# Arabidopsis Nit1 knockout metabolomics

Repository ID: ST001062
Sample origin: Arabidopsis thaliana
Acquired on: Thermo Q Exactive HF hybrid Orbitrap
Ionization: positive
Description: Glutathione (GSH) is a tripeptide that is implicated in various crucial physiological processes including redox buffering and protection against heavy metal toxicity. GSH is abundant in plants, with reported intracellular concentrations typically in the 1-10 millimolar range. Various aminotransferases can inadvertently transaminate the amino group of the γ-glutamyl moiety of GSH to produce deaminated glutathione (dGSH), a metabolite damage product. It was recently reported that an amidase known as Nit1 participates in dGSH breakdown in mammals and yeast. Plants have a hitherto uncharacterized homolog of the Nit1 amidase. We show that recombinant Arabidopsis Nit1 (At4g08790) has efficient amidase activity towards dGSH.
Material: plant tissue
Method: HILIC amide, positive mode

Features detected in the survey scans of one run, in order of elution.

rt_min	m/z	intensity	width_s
6.48	84.0445	1.1e6	13
6.49	146.0635	3.9e6	8
6.49	102.1279	1.4e6	21
6.49	231.1705	1.1e6	3
6.49	233.1861	9.0e5	18
6.49	106.0500	6.7e5	5
6.49	465.0968	5.6e5	2
6.49	129.1387	9.1e5	8
6.49	379.0793	6.1e5	4
6.49	325.0972	5.7e5	11
6.49	230.1866	4.4e5	3
6.51	386.1812	5.4e5	4
6.52	118.0863	2.7e6	6
6.52	330.1761	2.5e6	3
6.52	151.0966	8.5e5	3
6.52	313.1496	6.6e5	3
6.52	326.0893	4.3e5	11
6.54	130.0500	2.8e6	5
6.54	74.0965	2.8e6	14
6.54	290.1978	2.7e6	2
6.54	87.0918	8.5e5	11
6.54	249.0872	5.9e5	2
6.55	181.0531	4.4e5	7
6.56	146.0635	3.4e6	3
6.56	118.0652	1.9e6	10
6.56	398.1924	1.2e6	2
6.56	216.0958	4.9e5	9
6.56	90.0914	4.6e5	3
6.56	353.1346	2.3e6	3
6.56	96.0808	1.8e6	1
6.56	700.2814	6.8e5	3
6.58	381.1402	3.1e6	3
6.58	96.0808	3.0e6	2
6.58	184.1156	2.8e6	3
6.58	138.1278	1.6e6	3
6.58	185.1234	1.5e6	3
6.58	103.5382	1.3e6	3
6.58	103.5405	8.1e5	3
6.58	63.0258	7.0e5	3
6.58	134.0964	6.5e5	2
6.58	170.1000	6.2e5	3
6.58	396.1514	5.1e5	2
6.58	63.0269	4.7e5	3
6.59	234.0983	1.9e6	3
6.59	417.1597	1.7e6	3
6.59	136.1122	1.5e6	3
6.59	459.2196	6.2e5	2
6.59	110.0965	5.6e5	3
6.59	218.1211	4.6e5	3
6.59	306.1451	2.5e6	2
6.59	532.0745	1.2e6	4
6.59	436.1437	1.2e6	4
6.59	516.1008	9.9e5	3
6.59	584.2347	9.0e5	2
6.59	84.9113	8.8e5	3
6.59	452.1177	8.8e5	4
6.60	468.2080	1.2e6	2
6.60	129.1023	7.6e5	6
6.60	496.2392	5.1e5	2
6.60	160.0759	4.4e5	2
6.61	358.1138	1.1e6	5
6.61	164.1106	8.6e5	2
6.61	545.1984	8.1e5	2
6.61	116.0707	7.7e5	14
6.61	199.0636	7.0e5	2
6.61	92.0370	6.7e5	8
6.61	554.0567	5.5e5	2
6.61	340.0891	4.8e5	2
6.62	106.0500	6.6e5	5
6.63	339.1191	1.8e6	3
6.63	118.0863	3.3e6	6
6.63	355.1180	2.3e6	3
6.63	179.1068	2.0e6	2
6.63	235.1113	1.6e6	2
6.63	225.0760	1.6e6	4
6.63	325.1074	1.0e6	3
6.63	148.0605	7.6e5	4
6.63	184.0736	5.0e5	4
6.63	714.2613	4.9e5	2
6.63	105.0700	4.8e5	2
6.63	373.1285	4.2e5	2
6.64	147.0765	1.2e6	5
6.64	175.1191	1.1e6	4
6.64	163.1118	8.4e5	2
6.64	341.1236	6.8e5	2
6.64	132.0842	5.4e5	2
6.65	552.2082	3.6e6	3
6.65	161.0632	1.5e6	2
6.65	379.0430	6.9e5	5
6.65	176.0742	6.8e5	2
6.65	130.0864	6.1e5	3
6.65	340.0791	5.3e5	4
6.66	145.1085	1.6e6	2
6.66	265.1120	1.4e6	2
6.66	303.1455	7.7e5	3
6.66	106.0500	6.5e5	12
6.66	132.0769	5.8e5	2
6.66	379.0793	5.8e5	2
6.66	545.1062	4.4e5	3
6.66	363.0691	4.3e5	3
6.66	332.1342	8.0e5	3
6.67	118.0652	1.7e6	3
6.67	259.1477	6.4e5	8
6.67	482.2599	4.8e5	3
6.68	254.1171	2.4e6	3
6.68	248.0355	9.5e5	3
6.68	268.1328	8.7e5	3
6.68	475.1580	7.2e5	2
6.68	459.1840	6.2e5	2
6.68	310.0779	5.8e5	6
6.69	118.0863	3.4e6	2
6.69	113.1074	1.4e6	19
6.69	125.0711	9.0e5	6
6.70	233.1862	1.0e6	5
6.70	352.1634	5.3e5	2
6.70	144.9822	4.4e5	7
6.70	118.0652	1.8e6	4
6.70	87.0918	1.2e6	12
6.71	125.0711	3.9e6	2
6.71	276.1380	3.8e6	2
6.71	118.0863	3.4e6	3
6.71	95.0605	1.3e6	3
6.72	84.0445	1.1e6	10
6.72	139.9148	7.8e5	2
6.72	144.0788	6.8e5	2
6.73	112.8958	1.1e6	2
6.73	129.1387	2.1e6	6
6.73	181.0375	1.1e6	2
6.73	112.1122	7.9e5	9
6.73	204.2205	5.5e5	7
6.73	214.1014	5.2e5	11
6.73	216.0946	4.3e5	12
6.73	217.2389	4.2e5	6
6.74	290.1977	3.6e6	2
6.74	205.0973	2.9e6	2
6.74	114.0915	2.1e6	3
6.74	72.0809	8.0e5	13
6.74	169.0738	6.5e5	2
6.75	188.0707	1.0e6	2
6.77	241.9982	2.9e6	2
6.77	103.0543	5.6e5	2
6.77	325.9597	4.2e5	2
6.77	145.0796	1.8e6	19
6.77	741.2244	4.6e5	2
6.78	380.2183	1.5e6	2
6.78	92.0370	6.0e5	4
6.78	418.1743	5.7e5	2
6.80	123.9279	8.0e5	2
6.80	337.0721	3.3e6	2
6.80	74.0965	2.8e6	6
6.80	240.0821	5.1e5	8
6.82	129.1387	1.3e6	19
6.83	201.0890	9.8e5	8
6.84	79.9898	1.1e6	5
6.86	294.8435	1.5e6	5
6.86	626.6934	1.5e6	6
6.86	710.6550	1.1e6	5
6.86	210.8825	8.3e5	4
6.86	72.7102	5.9e5	5
6.86	462.7664	5.6e5	3
6.86	878.5773	4.3e5	7
6.87	234.1257	1.3e6	7
6.87	184.0196	8.6e5	9
6.87	126.9209	7.8e5	6
6.87	546.7284	5.7e5	5
6.87	794.6160	5.6e5	6
6.87	796.6147	5.2e5	6
6.87	160.1082	1.8e6	3
6.88	118.0653	1.3e6	2
6.88	182.0581	1.3e6	3
6.88	208.0139	8.5e5	2
6.89	556.0152	1.5e6	2
6.89	86.0966	1.1e6	3
6.90	400.1463	3.0e6	2
6.90	242.0614	2.9e6	2
6.90	144.1021	2.2e6	3
6.90	238.0933	2.2e6	2
6.90	518.0592	1.2e6	2
6.90	438.1024	5.6e5	2
6.91	118.0864	2.3e6	2
6.91	307.0793	2.9e6	2
6.91	131.1293	8.9e5	4
6.91	146.0812	6.5e5	69
6.91	286.1500	4.6e5	2
6.95	118.0864	2.7e6	2
6.95	113.1074	1.9e6	7
6.95	106.0500	4.8e5	2
6.96	396.0553	1.4e6	2
6.96	98.0966	7.3e5	3
6.96	202.0300	4.7e5	2
6.97	268.0675	1.1e6	2
6.98	118.0653	1.7e6	13
6.98	130.0864	1.1e6	3
6.98	92.0370	5.2e5	4
6.98	188.1106	4.7e5	42
7.00	130.0863	2.0e6	3
7.00	147.0475	5.6e5	3
7.00	164.0741	5.5e5	3
7.01	150.0948	2.4e6	2
7.01	188.0507	7.8e5	3
